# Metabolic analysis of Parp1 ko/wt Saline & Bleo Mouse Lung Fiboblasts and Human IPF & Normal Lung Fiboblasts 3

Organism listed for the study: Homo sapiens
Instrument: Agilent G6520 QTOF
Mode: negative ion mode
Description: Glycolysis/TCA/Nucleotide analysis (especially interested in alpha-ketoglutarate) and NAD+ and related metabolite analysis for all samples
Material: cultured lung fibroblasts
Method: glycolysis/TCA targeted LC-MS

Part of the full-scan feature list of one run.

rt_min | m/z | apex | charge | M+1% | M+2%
34.20 | 151.052 | 6.0e2 | - | - | -
34.20 | 866.994 | 5.7e2 | 1 | 60 | -
34.20 | 303.233 | 5.2e2 | - | - | -
34.21 | 269.246 | 7.2e2 | - | - | -
34.21 | 209.064 | 5.8e2 | - | - | -
34.23 | 253.216 | 9.2e2 | - | - | -
34.23 | 311.166 | 8.1e2 | - | - | -
34.25 | 262.060 | 6.5e2 | - | - | -
34.25 | 152.934 | 6.1e2 | - | - | -
34.26 | 347.011 | 6.2e2 | - | - | -
34.26 | 250.041 | 5.9e2 | - | - | -
34.26 | 449.101 | 5.3e2 | - | - | -
34.26 | 1036.065 | 4.7e2 | - | - | -
34.26 | 725.521 | 4.5e2 | - | - | -
34.28 | 994.023 | 5.2e2 | - | - | -
34.29 | 1007.996 | 8.2e2 | - | - | -
34.29 | 199.169 | 6.5e2 | - | - | -
34.29 | 271.157 | 6.3e2 | - | - | -
34.29 | 262.063 | 5.2e2 | - | - | -
34.31 | 233.923 | 4.7e2 | - | - | -
34.33 | 235.180 | 1.1e3 | - | - | -
34.33 | 151.049 | 4.9e2 | - | - | -
34.36 | 274.053 | 8.6e2 | - | - | -
34.36 | 293.178 | 7.8e2 | - | - | -
34.36 | 173.954 | 6.3e2 | - | - | -
34.38 | 330.920 | 9.5e2 | - | - | -
34.39 | 174.955 | 6.0e2 | - | - | -
34.41 | 1046.009 | 9.1e2 | - | - | -
34.41 | 209.068 | 6.7e2 | - | - | -
34.43 | 806.233 | 8.5e2 | - | - | -
34.43 | 171.100 | 6.9e2 | - | - | -
34.43 | 269.250 | 6.8e2 | - | - | -
34.43 | 481.962 | 5.1e2 | - | - | -
34.44 | 249.976 | 5.9e2 | - | - | -
34.44 | 357.933 | 5.7e2 | - | - | -
34.44 | 866.999 | 4.6e2 | - | - | -
34.46 | 279.232 | 5.7e2 | - | - | -
34.46 | 909.055 | 4.6e2 | - | - | -
34.48 | 177.041 | 8.3e2 | - | - | -
34.48 | 299.000 | 6.4e2 | - | - | -
